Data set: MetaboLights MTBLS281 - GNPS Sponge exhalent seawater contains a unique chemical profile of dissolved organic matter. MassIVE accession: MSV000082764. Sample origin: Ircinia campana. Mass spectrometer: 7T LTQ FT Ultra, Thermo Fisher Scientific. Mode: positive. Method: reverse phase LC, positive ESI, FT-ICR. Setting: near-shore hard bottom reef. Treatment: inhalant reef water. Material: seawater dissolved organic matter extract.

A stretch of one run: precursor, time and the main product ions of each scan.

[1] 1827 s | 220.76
m/z 114.1069: 0.051
m/z 121.0498: 0.049
m/z 136.1258: 0.094
m/z 150.0756: 0.085
m/z 152.1129: 0.061
m/z 160.0589: 0.090
m/z 160.9396: 0.119
m/z 162.0605: 0.219
m/z 163.0875: 0.094
m/z 164.1074: 0.121
m/z 164.9587: 0.093
m/z 174.0123: 0.075
m/z 175.0637: 0.172
m/z 176.1222: 0.148
m/z 177.0274: 0.215
m/z 178.0484: 0.332
m/z 178.9918: 0.311
m/z 180.0986: 0.053
m/z 188.1280: 0.062
m/z 190.1656: 0.071
m/z 191.1052: 0.115
m/z 192.1134: 0.191
m/z 193.1527: 0.113
m/z 202.0906: 0.576
m/z 203.0948: 1.000
m/z 204.0340: 0.429
m/z 205.0747: 0.120
m/z 212.2190: 0.045

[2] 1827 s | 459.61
m/z 275.1662: 0.079
m/z 323.1039: 0.085
m/z 331.1807: 0.073
m/z 333.0090: 0.072
m/z 339.2295: 0.079
m/z 349.4007: 0.104
m/z 373.4279: 0.158
m/z 375.2471: 0.111
m/z 383.2092: 0.077
m/z 386.3023: 0.176
m/z 387.4053: 0.076
m/z 391.1711: 0.141
m/z 400.1767: 0.208
m/z 403.0819: 0.109
m/z 413.0865: 0.202
m/z 414.2036: 0.187
m/z 415.1021: 0.211
m/z 415.6942: 0.128
m/z 416.3215: 0.077
m/z 418.3418: 0.065
m/z 423.0037: 0.113
m/z 431.0852: 0.220
m/z 432.4747: 0.239
m/z 441.2367: 1.000
m/z 442.2291: 0.792
m/z 442.8806: 0.068
m/z 444.3125: 0.082
m/z 450.1531: 0.076

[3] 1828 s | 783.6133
m/z 247.9081: 0.100
m/z 332.9097: 0.137
m/z 404.2413: 0.101
m/z 405.3151: 0.122
m/z 417.2739: 0.115
m/z 445.2164: 0.099
m/z 448.2883: 0.211
m/z 486.3419: 0.108
m/z 487.5315: 0.151
m/z 548.6035: 0.159
m/z 585.3449: 0.090
m/z 607.4851: 0.157
m/z 610.6501: 0.150
m/z 637.5213: 0.195
m/z 655.1389: 0.105
m/z 657.7578: 0.090
m/z 665.5165: 0.235
m/z 668.6726: 0.101
m/z 715.2021: 0.332
m/z 728.0162: 0.187
m/z 730.1935: 0.228
m/z 737.1457: 0.276
m/z 738.4188: 0.111
m/z 739.0615: 0.132
m/z 742.9872: 0.154
m/z 747.0837: 0.144
m/z 747.8594: 0.253
m/z 765.4852: 1.000

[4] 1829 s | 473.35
m/z 282.2742: 0.038
m/z 286.0024: 0.052
m/z 299.0910: 0.048
m/z 301.0702: 0.060
m/z 320.3218: 0.040
m/z 326.8837: 0.039
m/z 345.2238: 0.082
m/z 358.9279: 0.037
m/z 363.2570: 0.037
m/z 383.3884: 0.053
m/z 386.0192: 0.076
m/z 405.0435: 0.160
m/z 411.3199: 0.062
m/z 413.2249: 0.888
m/z 414.2314: 0.096
m/z 415.2954: 0.106
m/z 426.7645: 0.041
m/z 427.2974: 0.067
m/z 428.1228: 0.043
m/z 429.1522: 0.227
m/z 429.9250: 0.119
m/z 431.2812: 1.000
m/z 441.0533: 0.065
m/z 442.3371: 0.062
m/z 444.4924: 0.092
m/z 445.3408: 0.095
m/z 455.0121: 0.510
m/z 456.1791: 0.198

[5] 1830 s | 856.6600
m/z 429.9503: 0.264
m/z 466.1408: 0.347
m/z 497.4246: 0.262
m/z 511.1651: 0.469
m/z 516.2366: 0.406
m/z 532.5322: 0.266
m/z 536.9235: 0.454
m/z 560.0572: 0.623
m/z 578.7332: 0.357
m/z 583.7572: 0.342
m/z 600.9205: 0.382
m/z 614.5330: 0.325
m/z 678.1533: 0.296
m/z 688.9874: 0.383
m/z 713.2724: 0.391
m/z 719.7983: 1.000
m/z 738.4194: 0.399
m/z 743.6591: 0.270
m/z 776.8465: 0.469
m/z 778.6447: 0.335
m/z 782.3350: 0.251
m/z 788.4563: 0.684
m/z 798.4271: 0.275
m/z 800.5596: 0.425
m/z 810.3074: 0.777
m/z 817.8860: 0.281
m/z 828.2686: 0.350
m/z 838.5466: 0.754

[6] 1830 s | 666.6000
m/z 256.0972: 0.318
m/z 285.2798: 0.289
m/z 289.8669: 0.284
m/z 330.0148: 0.301
m/z 356.9807: 0.623
m/z 372.2704: 0.331
m/z 475.0947: 0.336
m/z 484.7631: 0.420
m/z 503.6796: 0.345
m/z 505.2550: 0.521
m/z 521.2602: 0.526
m/z 530.5587: 0.365
m/z 535.2533: 0.476
m/z 550.5677: 0.478
m/z 587.5186: 0.446
m/z 597.2822: 0.323
m/z 598.1583: 0.595
m/z 598.9030: 0.719
m/z 604.4099: 0.521
m/z 607.1570: 0.396
m/z 620.1800: 0.447
m/z 620.8498: 0.645
m/z 622.5154: 0.793
m/z 625.2830: 0.357
m/z 630.7883: 0.487
m/z 639.5841: 0.680
m/z 648.4155: 0.719
m/z 649.3791: 1.000

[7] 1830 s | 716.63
m/z 240.0961: 0.173
m/z 255.1888: 0.159
m/z 294.0121: 0.206
m/z 337.1878: 0.252
m/z 363.1507: 0.190
m/z 370.3040: 0.227
m/z 389.2369: 0.254
m/z 407.1140: 0.155
m/z 423.9954: 0.147
m/z 454.0740: 0.146
m/z 470.1552: 0.259
m/z 490.3803: 0.167
m/z 513.4377: 0.465
m/z 531.0406: 0.173
m/z 548.4459: 0.163
m/z 575.4277: 1.000
m/z 581.0661: 0.226
m/z 589.2646: 0.404
m/z 599.1761: 0.146
m/z 637.5162: 0.157
m/z 647.5034: 0.158
m/z 648.4709: 0.264
m/z 669.7311: 0.604
m/z 673.1729: 0.489
m/z 679.8936: 0.201
m/z 680.4354: 0.234
m/z 698.3566: 0.636
m/z 699.4167: 0.238

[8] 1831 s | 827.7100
m/z 297.2107: 0.155
m/z 401.3501: 0.270
m/z 477.0893: 0.141
m/z 493.0002: 0.128
m/z 494.0526: 0.226
m/z 502.2577: 0.155
m/z 510.0834: 0.136
m/z 510.9505: 0.288
m/z 513.2332: 0.148
m/z 531.1881: 0.150
m/z 558.9346: 0.137
m/z 563.2682: 0.235
m/z 571.4326: 1.000
m/z 612.0530: 0.129
m/z 637.7822: 0.162
m/z 648.7938: 0.170
m/z 652.4833: 0.142
m/z 653.0748: 0.184
m/z 665.1747: 0.278
m/z 667.5260: 0.221
m/z 683.3171: 0.195
m/z 701.1572: 0.151
m/z 707.4252: 0.132
m/z 713.1591: 0.143
m/z 743.6519: 0.133
m/z 781.2004: 0.194
m/z 783.4441: 0.460
m/z 809.4754: 0.551

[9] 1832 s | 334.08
m/z 178.1871: 0.040
m/z 188.1066: 0.086
m/z 202.2173: 0.047
m/z 219.2657: 0.053
m/z 224.2789: 0.041
m/z 233.0906: 0.048
m/z 234.1740: 0.049
m/z 246.1590: 0.069
m/z 246.8973: 0.040
m/z 259.3158: 0.060
m/z 261.1240: 0.090
m/z 262.0291: 0.066
m/z 272.2517: 0.086
m/z 274.2395: 0.076
m/z 275.2296: 0.161
m/z 276.2322: 0.058
m/z 284.3196: 0.046
m/z 288.0209: 0.328
m/z 289.0992: 0.113
m/z 290.0263: 0.105
m/z 292.1347: 0.100
m/z 298.2425: 0.075
m/z 302.2484: 0.054
m/z 305.2631: 0.081
m/z 306.1215: 0.110
m/z 315.1123: 0.298
m/z 316.1679: 1.000
m/z 317.2452: 0.115

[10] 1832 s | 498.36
m/z 364.3091: 0.030
m/z 371.2516: 0.022
m/z 389.2675: 0.025
m/z 413.0598: 0.049
m/z 423.3181: 0.022
m/z 424.1314: 0.028
m/z 426.4756: 0.025
m/z 430.4587: 0.025
m/z 436.3782: 0.022
m/z 437.1965: 0.027
m/z 438.3170: 1.000
m/z 439.3416: 0.060
m/z 440.1971: 0.027
m/z 452.2101: 0.059
m/z 454.1676: 0.095
m/z 455.1163: 0.022
m/z 468.2306: 0.021
m/z 470.1814: 0.034
m/z 471.2787: 0.045
m/z 480.1909: 0.489
m/z 481.1321: 0.149
m/z 484.2263: 0.029

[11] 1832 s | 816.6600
m/z 334.3373: 0.098
m/z 387.1621: 0.187
m/z 422.8544: 0.167
m/z 481.2401: 0.184
m/z 483.0589: 0.110
m/z 491.4009: 0.095
m/z 501.1581: 0.144
m/z 505.2639: 0.160
m/z 509.3357: 0.101
m/z 512.7000: 0.094
m/z 520.0605: 0.161
m/z 524.3776: 0.163
m/z 533.3571: 0.119
m/z 563.2561: 0.114
m/z 592.5955: 0.098
m/z 602.5302: 0.092
m/z 679.9772: 0.236
m/z 683.1100: 0.472
m/z 710.8708: 0.264
m/z 726.4368: 0.585
m/z 747.8856: 0.171
m/z 758.3760: 1.000
m/z 772.5378: 0.393
m/z 776.4763: 0.237
m/z 777.9521: 0.100
m/z 798.1034: 0.239
m/z 798.6118: 0.586
m/z 800.4054: 0.256

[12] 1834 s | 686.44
m/z 244.8544: 0.206
m/z 256.0560: 0.208
m/z 300.0756: 0.306
m/z 302.3421: 0.225
m/z 354.0799: 0.274
m/z 375.8931: 0.202
m/z 381.1942: 0.236
m/z 410.1635: 0.240
m/z 430.0673: 0.337
m/z 433.1398: 0.200
m/z 438.2642: 0.318
m/z 482.3281: 0.409
m/z 486.1148: 0.278
m/z 497.6590: 0.199
m/z 558.3994: 0.352
m/z 562.3018: 0.338
m/z 570.8186: 0.248
m/z 595.6721: 0.205
m/z 617.7465: 0.251
m/z 639.8029: 1.000
m/z 640.3923: 0.271
m/z 645.1639: 0.318
m/z 650.2466: 0.373
m/z 656.8254: 0.240
m/z 658.1259: 0.276
m/z 668.4872: 0.772
m/z 669.2653: 0.542
m/z 677.2367: 0.307
